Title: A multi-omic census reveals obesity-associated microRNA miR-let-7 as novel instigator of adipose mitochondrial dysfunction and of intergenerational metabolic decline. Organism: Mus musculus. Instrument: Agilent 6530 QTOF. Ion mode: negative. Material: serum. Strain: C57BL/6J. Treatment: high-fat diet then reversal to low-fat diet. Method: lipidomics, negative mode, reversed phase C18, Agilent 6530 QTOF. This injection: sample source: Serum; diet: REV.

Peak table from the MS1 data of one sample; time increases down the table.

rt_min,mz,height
2.70,155.000,1.7e3
2.70,130.943,1.4e3
2.70,561.321,1.6e3
2.70,500.176,1.2e3
2.70,347.147,1.1e3
2.71,423.146,1.9e3
2.71,671.267,1.8e3
2.71,381.230,1.3e3
2.71,482.152,1.3e3
2.73,734.499,2.8e3
2.73,269.248,1.6e3
2.74,209.005,1.3e3
2.75,101.001,2.0e3
2.75,277.194,1.9e3
2.75,294.182,1.1e3
2.75,291.199,2.3e3
2.75,773.481,1.2e3
2.75,171.093,1.1e3
2.76,497.290,1.7e3
2.76,523.359,1.4e3
2.76,490.283,1.4e3
2.76,847.235,1.2e3
2.77,253.030,1.3e3
2.78,497.213,2.5e3
2.78,765.231,1.8e3
2.78,666.430,1.3e3
2.78,771.248,1.1e3
2.79,347.218,2.6e3
2.79,375.212,1.8e3
2.79,473.257,1.8e3
2.79,445.321,1.7e3
2.79,429.223,1.6e3
2.79,579.223,1.4e3
2.79,503.252,1.3e3
2.80,391.245,3.4e3
2.80,827.463,2.9e3
2.80,1038.737,2.7e3
2.80,421.252,2.1e3
2.80,1200.236,2.1e3
2.80,965.678,1.8e3
2.80,883.676,1.7e3
2.80,657.438,1.7e3
2.80,848.530,1.6e3
2.80,909.464,1.5e3
2.80,555.254,1.2e3
2.80,612.414,1.1e3
2.80,689.246,2.1e3
2.80,903.452,2.1e3
2.80,620.365,2.1e3
2.80,459.210,2.0e3
2.80,469.252,1.8e3
2.80,362.388,1.6e3
2.80,931.674,1.5e3
2.80,541.218,1.5e3
2.80,872.496,1.4e3
2.80,759.458,1.4e3
2.80,655.241,1.3e3
2.80,1047.681,1.2e3
2.81,463.206,3.3e3
2.81,677.451,3.2e3
2.81,573.241,3.2e3
2.81,821.483,3.0e3
2.81,683.228,3.0e3
2.81,412.211,2.4e3
2.81,900.526,1.6e3
2.81,339.199,1.4e3
2.81,692.410,1.4e3
2.81,567.219,1.2e3
2.81,985.458,1.1e3
2.81,705.434,1.1e3
2.82,668.399,1.3e3
2.82,1013.674,1.3e3
2.82,989.673,1.2e3
2.82,625.225,1.2e3
2.82,545.210,1.2e3
2.82,423.345,1.1e3
2.82,955.666,1.1e3
2.83,769.461,3.1e3
2.83,735.459,2.4e3
2.83,851.462,1.8e3
2.83,740.508,1.7e3
2.83,469.261,1.7e3
2.83,433.327,1.5e3
2.83,907.676,1.4e3
2.83,875.473,1.3e3
2.83,817.470,1.1e3
2.83,641.405,1.1e3
2.84,388.211,3.3e3
2.84,631.244,2.1e3
2.84,543.222,2.0e3
2.84,729.456,1.5e3
2.84,644.363,1.1e3
2.85,339.203,1.5e3
2.85,371.218,1.3e3
2.85,461.223,2.4e3
2.85,306.234,1.2e3
2.85,707.226,1.2e3
2.85,157.084,1.1e3
2.86,441.250,1.5e3
2.86,668.411,1.3e3
